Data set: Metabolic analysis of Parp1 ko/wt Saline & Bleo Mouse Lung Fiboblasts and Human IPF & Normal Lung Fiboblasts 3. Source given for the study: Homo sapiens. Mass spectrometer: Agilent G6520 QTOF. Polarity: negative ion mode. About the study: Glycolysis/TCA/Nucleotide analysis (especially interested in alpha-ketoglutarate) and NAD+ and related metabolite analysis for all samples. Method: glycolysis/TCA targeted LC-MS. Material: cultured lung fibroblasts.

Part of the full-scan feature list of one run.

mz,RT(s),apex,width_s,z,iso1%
529.281,1631,5.1e2,7,-,-
262.063,1632,5.8e2,19,-,-
485.138,1632,5.3e2,9,-,-
503.274,1633,9.2e2,79,-,-
249.159,1634,7.7e2,15,-,-
693.970,1634,5.6e2,44,-,-
463.287,1634,5.4e2,6,-,-
497.163,1634,5.0e2,14,-,-
250.980,1634,4.9e2,17,-,-
258.918,1635,8.7e2,57,-,-
325.182,1635,7.0e2,29,-,-
130.089,1635,6.3e2,8,-,-
437.102,1635,5.7e2,22,-,-
157.084,1635,5.6e2,4,-,-
199.169,1636,6.3e2,24,-,-
488.280,1637,7.6e2,41,-,-
517.275,1637,7.3e2,36,-,-
174.056,1637,6.1e2,29,-,-
225.077,1639,6.8e2,13,-,-
257.237,1639,5.7e2,24,-,-
274.051,1640,1.0e3,29,-,-
1080.008,1640,6.8e2,38,-,-
195.904,1640,5.8e2,12,-,-
234.925,1641,7.6e2,18,-,-
242.218,1641,6.0e2,6,-,-
433.294,1642,8.7e2,26,-,-
177.037,1642,7.2e2,13,-,-
223.024,1642,6.5e2,26,-,-
262.059,1642,6.0e2,9,-,-
286.104,1642,5.2e2,7,-,-
472.247,1643,8.8e2,17,-,-
364.888,1643,7.4e2,9,-,-
250.040,1644,7.3e2,6,-,-
187.097,1644,5.6e2,9,-,-
305.021,1645,9.8e2,24,-,-
1007.999,1645,9.1e2,28,-,-
345.090,1645,8.0e2,29,-,-
129.092,1645,7.7e2,46,-,-
728.992,1645,6.4e2,31,-,-
725.533,1645,5.1e2,12,-,-
116.999,1645,5.0e2,9,-,-
603.955,1645,4.9e2,7,-,-
809.443,1646,4.9e2,9,-,-
270.937,1647,7.0e2,20,-,-
316.062,1647,6.2e2,17,-,-
345.010,1648,6.5e2,15,-,-
195.809,1648,5.9e2,35,-,-
330.919,1648,5.4e2,13,-,-
529.284,1648,5.3e2,12,-,-
444.243,1649,8.7e2,16,-,-
209.067,1649,6.4e2,18,-,-
113.020,1649,5.3e2,15,-,-
471.259,1649,5.1e2,22,-,-
250.978,1650,6.5e2,9,-,-
221.838,1650,5.3e2,8,-,-
271.085,1651,1.0e3,18,-,-
132.900,1651,7.3e2,42,-,-
796.020,1651,6.3e2,35,-,-
502.257,1651,5.1e2,8,-,-
380.988,1651,5.1e2,10,-,-
882.021,1652,5.7e2,73,-,-
236.176,1653,8.0e2,24,-,-
199.167,1653,7.4e2,23,-,-
132.898,1653,6.2e2,9,-,-
663.342,1653,5.5e2,9,-,-
280.978,1653,5.2e2,15,-,-
192.068,1655,7.2e2,35,-,-
153.866,1655,5.7e2,23,-,-
665.333,1655,4.9e2,7,-,-
197.806,1656,6.9e2,23,-,-
117.003,1656,6.0e2,13,-,-
388.129,1656,5.7e2,11,-,-
423.092,1657,9.0e2,34,-,-
130.086,1657,6.9e2,20,-,-
211.061,1657,6.6e2,10,-,-
236.171,1657,6.1e2,7,-,-
989.020,1657,5.0e2,7,-,-
249.159,1658,7.0e2,23,-,-
486.246,1658,5.1e2,5,-,-
112.985,1659,9.7e2,76,-,-
503.267,1660,6.6e2,6,-,-
174.060,1660,6.5e2,27,-,-
234.923,1660,6.2e2,40,-,-
529.286,1660,5.1e2,19,-,-
292.891,1660,5.0e2,8,-,-
345.089,1661,8.4e2,13,-,-
129.091,1662,1.0e3,36,-,-
142.020,1662,7.2e2,19,-,-
113.020,1662,7.0e2,21,-,-
488.278,1662,6.0e2,13,-,-
828.992,1662,5.1e2,16,-,-
151.049,1662,5.0e2,7,-,-
423.087,1663,8.4e2,18,-,-
191.021,1663,7.2e2,25,-,-
195.033,1663,6.5e2,5,-,-
299.002,1664,1.1e3,46,-,-
236.181,1664,5.2e2,6,-,-
68.996,1664,5.2e2,6,-,-
262.062,1665,6.7e2,7,-,-
330.915,1666,6.7e2,16,-,-
212.926,1666,5.2e2,25,-,-
257.237,1666,5.1e2,10,-,-
472.249,1666,4.9e2,14,-,-
982.323,1667,7.3e2,9,-,-
219.845,1667,7.0e2,11,-,-
250.040,1667,6.4e2,30,-,-
515.283,1667,6.2e2,10,-,-
1080.021,1668,5.6e2,8,-,-
989.016,1668,5.5e2,21,-,-
312.903,1668,5.0e2,21,-,-
271.154,1669,8.3e2,14,-,-
195.037,1669,6.9e2,13,-,-
174.989,1670,9.5e2,12,-,-
177.038,1670,9.1e2,15,-,-
316.064,1670,8.0e2,21,-,-
242.219,1670,7.9e2,25,-,-
489.279,1670,7.0e2,8,-,-
347.011,1670,6.9e2,13,-,-
309.171,1670,5.2e2,10,-,-
513.299,1670,5.0e2,7,-,-
132.898,1672,8.8e2,17,-,-
339.034,1673,8.4e2,15,-,-
709.941,1673,6.1e2,88,-,-
425.087,1673,5.7e2,15,-,-
1008.008,1674,6.8e2,16,-,-
171.104,1675,1.0e3,18,-,-
339.031,1675,9.3e2,56,-,-
199.171,1675,8.1e2,17,-,-
262.058,1675,7.4e2,7,-,-
225.075,1675,6.0e2,14,-,-
152.932,1676,7.6e2,16,-,-
132.997,1676,7.1e2,9,-,-
211.063,1676,6.8e2,15,-,-
279.228,1676,5.9e2,17,-,-
68.996,1676,5.2e2,6,-,-
663.356,1676,5.1e2,8,-,-
423.092,1677,7.5e2,14,-,-
185.151,1677,5.4e2,14,-,-
242.177,1677,5.3e2,9,-,-
195.033,1678,7.7e2,10,-,-
192.956,1679,5.4e2,7,-,-
388.129,1679,5.2e2,8,-,-
312.174,1680,6.2e2,6,-,-
236.173,1680,5.6e2,11,-,-
661.366,1681,5.9e2,14,-,-
1080.005,1681,4.8e2,22,-,-
305.020,1682,7.9e2,36,-,-
151.053,1682,7.9e2,16,-,-
312.168,1682,6.2e2,6,-,-
327.015,1682,5.7e2,20,-,-
130.088,1682,5.3e2,8,-,-
425.094,1682,4.9e2,12,-,-
997.262,1682,4.9e2,9,-,-
195.904,1683,9.6e2,30,-,-
279.163,1683,8.0e2,12,-,-
312.902,1683,6.8e2,5,-,-
286.102,1683,6.7e2,6,-,-
1008.010,1683,6.6e2,12,-,-
276.053,1683,5.8e2,8,-,-
661.374,1683,5.6e2,17,-,-
177.041,1683,1.1e3,24,-,-
132.900,1684,8.5e2,10,-,-
339.028,1684,6.8e2,9,-,-
292.891,1684,6.6e2,63,-,-
150.935,1685,7.2e2,12,-,-
909.057,1685,4.9e2,11,-,-
258.920,1686,9.1e2,12,-,-
1007.991,1686,6.5e2,10,-,-
298.999,1687,9.9e2,13,-,-
249.158,1687,7.1e2,8,-,-
292.888,1687,5.3e2,11,-,-
1043.033,1688,5.3e2,9,-,-
225.076,1688,5.2e2,13,-,-
270.938,1689,7.5e2,32,-,-
982.306,1689,6.1e2,9,-,-
325.183,1689,5.6e2,13,-,-
242.217,1690,7.4e2,14,-,-
233.923,1690,6.4e2,16,-,-
253.019,1690,5.4e2,14,-,-
195.031,1691,8.5e2,12,-,-
137.891,1691,7.9e2,46,-,-
154.998,1691,7.1e2,7,-,-
236.178,1691,5.8e2,8,-,-
257.818,1692,1.1e3,17,-,-
316.059,1693,6.5e2,26,-,-
489.274,1693,5.3e2,29,-,-
234.922,1693,5.1e2,9,-,-
299.004,1694,8.9e2,30,-,-
121.033,1694,8.5e2,10,-,-
279.159,1694,6.0e2,8,-,-
286.099,1695,5.6e2,17,-,-
351.216,1695,5.0e2,24,-,-
209.934,1696,8.3e2,28,-,-
725.529,1696,5.6e2,6,-,-
276.048,1697,5.3e2,17,-,-
250.040,1698,7.1e2,7,-,-
909.053,1698,5.6e2,10,-,-
897.019,1698,5.4e2,49,-,-
435.078,1700,8.1e2,16,-,-
269.242,1700,7.3e2,12,-,-
